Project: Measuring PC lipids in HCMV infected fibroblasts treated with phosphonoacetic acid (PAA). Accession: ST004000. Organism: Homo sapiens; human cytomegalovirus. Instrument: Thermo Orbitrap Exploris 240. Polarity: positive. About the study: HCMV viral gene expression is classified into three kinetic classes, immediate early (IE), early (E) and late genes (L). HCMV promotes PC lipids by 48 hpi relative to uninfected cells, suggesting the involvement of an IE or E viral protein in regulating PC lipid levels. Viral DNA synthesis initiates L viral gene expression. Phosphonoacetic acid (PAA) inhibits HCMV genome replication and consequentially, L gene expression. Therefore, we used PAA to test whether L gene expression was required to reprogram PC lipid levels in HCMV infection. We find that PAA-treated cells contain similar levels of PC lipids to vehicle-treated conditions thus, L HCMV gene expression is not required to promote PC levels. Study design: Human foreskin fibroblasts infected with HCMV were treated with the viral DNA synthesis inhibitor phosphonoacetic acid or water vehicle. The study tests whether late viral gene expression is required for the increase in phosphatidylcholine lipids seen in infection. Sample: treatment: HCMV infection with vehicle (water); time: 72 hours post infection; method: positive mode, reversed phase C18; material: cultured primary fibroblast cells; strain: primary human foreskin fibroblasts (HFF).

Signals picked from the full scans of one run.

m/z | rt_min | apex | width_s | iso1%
749.5527 | 5.89 | 4.9e5 | 8 | -
728.6184 | 5.89 | 2.2e5 | 13 | -
296.2154 | 5.91 | 5.9e5 | 105 | -
544.4356 | 5.91 | 3.2e5 | 25 | -
490.3889 | 5.92 | 8.2e5 | 27 | -
439.4620 | 5.92 | 3.0e5 | 23 | -
462.2008 | 5.94 | 6.8e5 | 4 | -
472.4359 | 5.94 | 5.9e5 | 25 | 45
422.3263 | 5.94 | 4.5e5 | 12 | -
783.5744 | 5.95 | 5.7e5 | 15 | 45
345.3362 | 5.95 | 5.0e5 | 4 | -
760.2196 | 5.95 | 4.7e5 | 16 | -
550.4100 | 5.95 | 4.1e5 | 10 | -
340.3485 | 5.95 | 2.7e5 | 5 | -
369.3516 | 5.97 | 7.7e5 | 5 | -
458.4204 | 5.97 | 4.2e5 | 18 | -
777.2323 | 5.97 | 3.7e5 | 4 | -
774.5642 | 5.99 | 3.7e5 | 19 | -
491.3922 | 5.99 | 3.4e5 | 12 | -
532.3992 | 5.99 | 3.3e5 | 32 | -
560.4305 | 5.99 | 2.9e5 | 13 | -
762.5636 | 5.99 | 2.5e5 | 11 | -
388.3423 | 5.99 | 2.3e5 | 12 | -
518.3838 | 5.99 | 2.1e5 | 12 | -
495.4137 | 6.00 | 7.2e5 | 22 | -
862.6254 | 6.00 | 6.5e5 | 4 | -
1197.6836 | 6.00 | 5.5e5 | 4 | -
564.4258 | 6.00 | 3.4e5 | 31 | -
431.2377 | 6.02 | 5.3e5 | 32 | -
546.4149 | 6.02 | 4.7e5 | 20 | -
319.2632 | 6.02 | 2.7e5 | 5 | -
444.4046 | 6.03 | 3.8e5 | 23 | -
310.2311 | 6.03 | 2.6e5 | 46 | -
506.3390 | 6.03 | 2.3e5 | 15 | -
212.2009 | 6.05 | 4.1e5 | 38 | -
606.4491 | 6.07 | 3.5e5 | 9 | -
750.6013 | 6.07 | 3.3e5 | 12 | -
360.3236 | 6.08 | 6.0e5 | 6 | -
321.3152 | 6.08 | 4.1e5 | 5 | -
397.4152 | 6.08 | 3.1e5 | 4 | -
558.4725 | 6.08 | 3.0e5 | 7 | -
686.2011 | 6.08 | 1.7e5 | 23 | -
1082.6929 | 6.10 | 7.4e5 | 5 | 68
216.1958 | 6.10 | 1.8e5 | 7 | -
798.5604 | 6.10 | 1.7e5 | 5 | -
673.5273 | 6.11 | 6.7e5 | 7 | 42
650.4751 | 6.11 | 5.7e5 | 7 | 42
556.2549 | 6.11 | 2.9e5 | 14 | -
1022.6621 | 6.13 | 2.9e5 | 5 | -
424.8966 | 6.13 | 1.1e5 | 20 | -
283.2632 | 6.13 | 1.1e5 | 13 | -
338.2842 | 6.15 | 4.9e5 | 21 | -
719.5696 | 6.15 | 2.7e5 | 7 | -
430.9135 | 6.15 | 2.6e5 | 13 | -
729.5065 | 6.15 | 1.7e5 | 10 | -
362.3055 | 6.15 | 1.5e5 | 8 | -
769.4987 | 6.16 | 7.2e5 | 8 | -
791.4806 | 6.16 | 3.6e5 | 6 | 31
371.1012 | 6.16 | 3.5e5 | 5 | -
812.5427 | 6.16 | 3.3e5 | 11 | 48
355.0698 | 6.16 | 2.5e5 | 9 | -
311.2579 | 6.16 | 2.1e5 | 5 | -
592.4387 | 6.16 | 1.6e5 | 13 | -
441.2976 | 6.16 | 1.3e5 | 13 | -
764.5435 | 6.18 | 7.7e5 | 7 | 51
934.6396 | 6.18 | 6.4e5 | 6 | 48
747.5167 | 6.18 | 4.7e5 | 8 | -
367.2632 | 6.18 | 3.7e5 | 13 | -
453.4778 | 6.18 | 3.4e5 | 18 | -
210.2045 | 6.18 | 1.8e5 | 29 | -
521.4388 | 6.18 | 1.4e5 | 23 | -
562.4016 | 6.19 | 2.9e5 | 13 | -
834.2398 | 6.19 | 1.8e5 | 16 | -
699.2555 | 6.19 | 7.9e4 | 10 | -
419.3156 | 6.21 | 4.6e5 | 19 | -
219.1743 | 6.21 | 2.7e5 | 41 | -
687.5589 | 6.21 | 2.0e5 | 6 | -
497.3814 | 6.21 | 1.6e5 | 16 | -
775.5677 | 6.21 | 1.4e5 | 14 | -
611.1848 | 6.21 | 1.0e5 | 16 | -
352.8980 | 6.21 | 7.9e4 | 10 | -
506.4200 | 6.23 | 4.0e5 | 22 | 38
802.5951 | 6.23 | 1.9e5 | 13 | -
424.3291 | 6.23 | 1.6e5 | 8 | -
385.2740 | 6.23 | 1.5e5 | 5 | -
624.2358 | 6.23 | 1.1e5 | 24 | -
566.8882 | 6.23 | 9.4e4 | 9 | -
826.5436 | 6.24 | 8.1e5 | 6 | 50
549.4875 | 6.24 | 6.4e5 | 9 | 41
831.4991 | 6.24 | 6.0e5 | 6 | 42
821.5309 | 6.24 | 4.6e5 | 7 | 40
850.2515 | 6.24 | 4.4e5 | 4 | 81
809.5173 | 6.24 | 3.9e5 | 5 | -
865.4961 | 6.24 | 3.8e5 | 7 | 68
736.5444 | 6.24 | 1.8e5 | 16 | -
409.3102 | 6.24 | 1.7e5 | 9 | -
762.5638 | 6.24 | 1.2e5 | 13 | -
989.4559 | 6.24 | 9.8e4 | 5 | -
467.4933 | 6.26 | 4.4e5 | 15 | -
853.4822 | 6.26 | 3.3e5 | 5 | -
